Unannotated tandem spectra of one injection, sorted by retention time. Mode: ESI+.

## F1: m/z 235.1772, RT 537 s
86.0969 : 100; 194.1263 : 38; 87.0989 : 34; 161.0734 : 32; 176.0451 : 32; 162.0901 : 28; 190.1607 : 28; 188.0527 : 22; 191.0759 : 7

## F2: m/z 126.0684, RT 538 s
126.0670 : 100; 124.0895 : 12

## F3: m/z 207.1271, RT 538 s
165.1126 : 100; 166.0992 : 47; 147.0478 : 16; 148.0843 : 14; 124.0905 : 11

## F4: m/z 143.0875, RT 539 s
101.0712 : 100; 143.0838 : 84; 102.0786 : 36; 85.0378 : 21; 121.9662 : 19

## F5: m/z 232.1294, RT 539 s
110.0758 : 100; 189.1147 : 94; 190.9132 : 87; 191.0906 : 48; 190.0919 : 25

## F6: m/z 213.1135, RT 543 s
213.1175 : 100; 151.1509 : 31; 195.0125 : 22

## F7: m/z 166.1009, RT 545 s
166.0981 : 100; 124.0862 : 9; 125.0800 : 4; 148.0872 : 3; 122.0962 : 3; 151.0074 : 2

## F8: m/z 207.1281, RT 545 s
165.1130 : 100; 166.0975 : 59; 190.0924 : 27; 125.0648 : 16

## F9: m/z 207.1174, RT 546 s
165.1130 : 100; 166.0931 : 24; 146.0549 : 13; 167.1005 : 11; 147.0480 : 9; 149.0878 : 7; 148.0747 : 6

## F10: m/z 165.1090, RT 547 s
165.1129 : 100; 124.0888 : 60; 122.0690 : 10; 84.0442 : 9; 123.0889 : 8; 125.0732 : 7; 159.0181 : 6

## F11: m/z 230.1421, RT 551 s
230.1390 : 100; 173.0274 : 15; 214.1013 : 15; 148.0793 : 15; 212.0930 : 14

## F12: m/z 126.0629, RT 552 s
126.0676 : 100; 125.0847 : 76; 126.1008 : 17; 126.0293 : 8; 125.0449 : 7

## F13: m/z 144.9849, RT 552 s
144.9812 : 100; 121.9655 : 97; 104.0420 : 13; 103.9525 : 8

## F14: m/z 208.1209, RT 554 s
165.1133 : 100; 166.0984 : 38; 168.0752 : 35; 124.0846 : 25; 166.1163 : 24; 164.1203 : 21; 167.0788 : 21; 180.1158 : 20; 150.0611 : 15; 165.1952 : 9; 165.9219 : 6

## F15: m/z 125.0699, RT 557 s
84.0431 : 100

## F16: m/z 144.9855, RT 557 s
121.9652 : 100; 104.0481 : 11; 103.9566 : 8

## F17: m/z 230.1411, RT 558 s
230.1404 : 100; 169.0340 : 29; 160.9640 : 21; 190.8997 : 21; 135.0458 : 19; 189.1115 : 18; 190.0487 : 14; 203.0851 : 12; 185.0525 : 6

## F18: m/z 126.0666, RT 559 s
126.0662 : 100; 125.0852 : 59; 126.0982 : 8; 126.0274 : 4

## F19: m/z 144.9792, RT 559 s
121.9677 : 100; 144.9826 : 91; 104.0466 : 41; 118.9633 : 11; 103.0464 : 10; 131.9582 : 6

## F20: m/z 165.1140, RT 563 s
124.0850 : 100; 120.0643 : 14; 78.0088 : 5; 125.0150 : 3

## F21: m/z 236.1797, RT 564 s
86.0951 : 100; 126.0312 : 36; 190.0181 : 32; 166.1123 : 27; 213.9498 : 23; 177.0341 : 8

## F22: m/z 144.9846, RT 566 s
121.9642 : 100; 104.0437 : 40; 129.0314 : 27

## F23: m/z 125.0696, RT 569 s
124.0860 : 100; 125.0876 : 15; 124.0370 : 1

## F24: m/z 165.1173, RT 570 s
124.0860 : 100; 123.0894 : 23

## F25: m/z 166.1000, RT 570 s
166.0979 : 100; 124.0830 : 9; 148.0737 : 3; 125.0813 : 2; 149.0670 : 2

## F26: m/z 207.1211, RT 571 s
207.1232 : 100; 165.1147 : 82; 166.0910 : 18; 165.0801 : 17; 148.0858 : 13; 149.0745 : 11

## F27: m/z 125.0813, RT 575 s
125.0831 : 100; 107.0582 : 8; 108.0786 : 8

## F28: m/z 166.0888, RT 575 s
124.0853 : 100; 125.0909 : 19; 83.0587 : 16

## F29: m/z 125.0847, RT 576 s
125.0871 : 100; 108.0668 : 3

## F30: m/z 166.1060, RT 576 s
124.0866 : 100; 151.0127 : 20

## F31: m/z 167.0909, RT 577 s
124.0889 : 100; 151.0096 : 45; 126.0948 : 30; 126.0586 : 24; 124.0726 : 24; 152.0037 : 23; 127.0883 : 19

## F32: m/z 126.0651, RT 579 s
126.0665 : 100; 84.0792 : 15

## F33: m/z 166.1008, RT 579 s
166.0979 : 100; 124.0860 : 39; 107.0611 : 7; 125.0901 : 4; 84.0190 : 4

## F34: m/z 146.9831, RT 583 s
123.9609 : 100; 104.0439 : 53

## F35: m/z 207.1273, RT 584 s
207.1238 : 100; 165.1138 : 56; 166.0995 : 16; 148.0329 : 11; 149.0897 : 9

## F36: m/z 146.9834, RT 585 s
146.9798 : 100; 123.9669 : 61; 104.0465 : 44; 132.9651 : 26; 103.0518 : 18; 121.9644 : 17; 124.9690 : 14

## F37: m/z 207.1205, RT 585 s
165.1103 : 100; 166.0928 : 24; 163.0971 : 20

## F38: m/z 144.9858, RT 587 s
121.9658 : 100; 104.0469 : 41; 103.0499 : 16; 85.0993 : 5; 86.0579 : 4

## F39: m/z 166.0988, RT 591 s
166.0971 : 100; 124.0885 : 11; 123.0873 : 4; 84.0462 : 3

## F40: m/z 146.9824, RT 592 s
146.9803 : 100; 123.9655 : 66; 133.9586 : 14

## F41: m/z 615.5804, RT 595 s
615.5850 : 100; 168.0447 : 11; 278.0815 : 10; 312.0361 : 8; 363.1081 : 7; 533.3929 : 7; 389.0036 : 7; 413.2854 : 6; 325.0643 : 6; 268.1201 : 5; 401.8895 : 3

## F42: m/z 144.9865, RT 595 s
121.9669 : 100; 144.9838 : 62; 103.9560 : 18; 102.0690 : 9; 131.9656 : 8; 122.9608 : 6; 103.0465 : 3

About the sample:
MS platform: maXis
Run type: blank
Dataset: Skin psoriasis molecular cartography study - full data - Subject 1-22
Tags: Skin, Psoriasis
Accession: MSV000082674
